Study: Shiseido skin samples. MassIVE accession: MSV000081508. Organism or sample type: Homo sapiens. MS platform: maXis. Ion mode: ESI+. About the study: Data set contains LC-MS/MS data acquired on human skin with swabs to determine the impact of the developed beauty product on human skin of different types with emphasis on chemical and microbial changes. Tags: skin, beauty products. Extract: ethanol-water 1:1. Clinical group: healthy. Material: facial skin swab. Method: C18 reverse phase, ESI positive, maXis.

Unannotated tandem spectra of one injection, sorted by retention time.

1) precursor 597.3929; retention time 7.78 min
> 101.1032 527
> 232.1240 548
> 261.1326 538
> 276.1537 436
> 297.2807 941
> 311.3107 930
> 312.8748 516
> 317.1563 613
> 335.8591 452
> 579.4400 1000

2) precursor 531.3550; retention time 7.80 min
> 89.0644 38
> 97.1036 56
> 177.1152 47
> 277.0929 43
> 364.4206 40
> 506.8168 45
> 525.2925 84
> 528.8527 42
> 529.4082 269
> 531.3525 1000

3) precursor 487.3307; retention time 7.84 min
> 89.0608 467
> 125.1294 308
> 125.1447 493
> 194.9354 542
> 250.9717 304
> 331.1575 573
> 451.3352 300
> 463.2547 308
> 484.8087 304
> 485.3756 1000

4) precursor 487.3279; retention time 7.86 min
> 277.1111 60
> 339.2803 60
> 351.1985 95
> 359.6784 68
> 385.2549 71
> 393.6549 63
> 417.0665 65
> 485.3166 83
> 485.3784 241
> 487.3279 1000

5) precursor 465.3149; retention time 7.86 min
> 89.0593 150
> 139.1460 225
> 270.2445 120
> 322.1877 156
> 322.8661 111
> 403.3517 111
> 449.8208 108
> 462.9915 129
> 463.4057 198
> 465.3124 1000

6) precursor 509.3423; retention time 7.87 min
> 229.2246 474
> 307.0107 427
> 311.2896 421
> 340.8887 450
> 422.7926 409
> 473.3998 415
> 477.8391 544
> 482.2540 532
> 490.8012 439
> 507.4969 1000

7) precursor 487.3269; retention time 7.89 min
> 113.1344 558
> 330.8550 288
> 334.1418 381
> 335.2647 292
> 419.2291 376
> 449.0118 261
> 479.2241 265
> 484.3377 327
> 485.3824 1000
> 487.3331 836

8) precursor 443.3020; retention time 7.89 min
> 89.0621 211
> 111.1182 168
> 136.1175 185
> 360.8557 219
> 373.2723 146
> 381.3461 142
> 418.2827 172
> 425.3545 183
> 440.8106 223
> 443.2960 1000

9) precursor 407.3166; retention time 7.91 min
> 156.9945 115
> 172.9947 73
> 323.2945 85
> 334.8910 111
> 344.7794 86
> 360.3160 86
> 365.1944 77
> 390.8523 72
> 405.3134 150
> 407.3180 1000

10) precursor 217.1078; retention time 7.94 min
> 135.9231 168
> 138.0982 149
> 157.9680 150
> 198.9512 119
> 217.1056 1000

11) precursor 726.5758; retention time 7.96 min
> 153.1668 178
> 184.0785 201
> 332.1806 169
> 355.2361 167
> 361.0215 240
> 374.8088 191
> 447.3005 223
> 522.7819 184
> 709.5411 473
> 726.5764 1000

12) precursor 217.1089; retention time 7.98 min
> 202.6132 743
> 203.1339 1000

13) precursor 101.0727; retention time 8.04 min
> 84.0472 172
> 101.0711 1000

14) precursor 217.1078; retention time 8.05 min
> 86.0798 107
> 157.1097 80
> 200.9263 157
> 217.1067 1000

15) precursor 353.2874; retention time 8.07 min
> 121.0667 173
> 222.9134 306
> 278.8295 297
> 286.9228 177
> 331.3002 517
> 332.3021 285
> 350.3241 269
> 351.2865 1000
> 351.3164 356
> 353.2867 356

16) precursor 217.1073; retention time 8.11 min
> 123.0820 185
> 200.9269 92
> 217.1071 1000

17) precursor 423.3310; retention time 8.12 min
> 107.0966 122
> 282.2835 117
> 308.9034 158
> 322.2722 97
> 322.3107 113
> 342.8454 145
> 355.3022 125
> 360.8544 94
> 421.2482 95
> 423.3247 1000

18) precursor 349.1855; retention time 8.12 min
> 202.9211 45
> 331.2233 138
> 331.8471 57
> 332.0005 57
> 332.0405 79
> 333.2832 95
> 349.1852 1000

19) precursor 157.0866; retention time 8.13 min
> 95.0861 225
> 117.9616 455
> 133.9751 465
> 157.0852 1000

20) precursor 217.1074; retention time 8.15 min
> 159.0797 161
> 200.9215 192
> 217.1059 1000

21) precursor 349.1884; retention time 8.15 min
> 200.0878 1000
> 216.1452 632
> 305.2720 598
> 314.1026 563
> 331.3157 965
> 331.9258 126
> 332.2995 851

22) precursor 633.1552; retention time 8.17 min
> 89.0601 106
> 223.2408 136
> 357.0706 98
> 371.1205 93
> 391.8557 90
> 594.7433 159
> 629.0028 86
> 630.5554 109
> 631.4760 102
> 633.1508 1000

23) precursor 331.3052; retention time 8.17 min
> 167.2046 116
> 288.9707 340
> 306.8944 154
> 313.9400 358
> 314.2949 279
> 327.2538 126
> 329.2129 265
> 331.3010 1000

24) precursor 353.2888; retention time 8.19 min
> 200.9303 192
> 237.1410 156
> 240.9256 416
> 281.0745 264
> 293.2780 300
> 303.2495 324
> 308.9216 204
> 331.3037 388
> 332.2928 376
> 353.2853 1000

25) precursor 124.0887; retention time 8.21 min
> 110.0800 5
> 124.0888 1000

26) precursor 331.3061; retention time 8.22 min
> 79.0264 1000
> 109.1002 583
> 111.1171 644
> 117.0723 743
> 136.0741 675
> 255.0972 493
> 302.8248 659
> 311.2403 675
> 312.8868 493
> 329.1916 614

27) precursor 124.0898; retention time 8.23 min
> 123.0927 104
> 123.1159 13
> 123.9664 26
> 124.0338 63
> 124.0878 1000
> 124.1096 71
> 124.1453 8

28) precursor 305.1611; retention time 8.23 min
> 162.9224 10
> 175.0658 39
> 303.1578 59
> 305.1589 1000

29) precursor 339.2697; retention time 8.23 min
> 123.1249 72
> 292.8801 71
> 322.9077 91
> 328.9816 62
> 337.2028 47
> 339.2715 1000

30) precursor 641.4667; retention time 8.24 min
> 145.1296 41
> 250.1825 42
> 393.3132 36
> 401.2579 33
> 483.3708 30
> 538.7520 32
> 562.3932 44
> 604.4449 32
> 621.4130 34
> 641.4591 1000
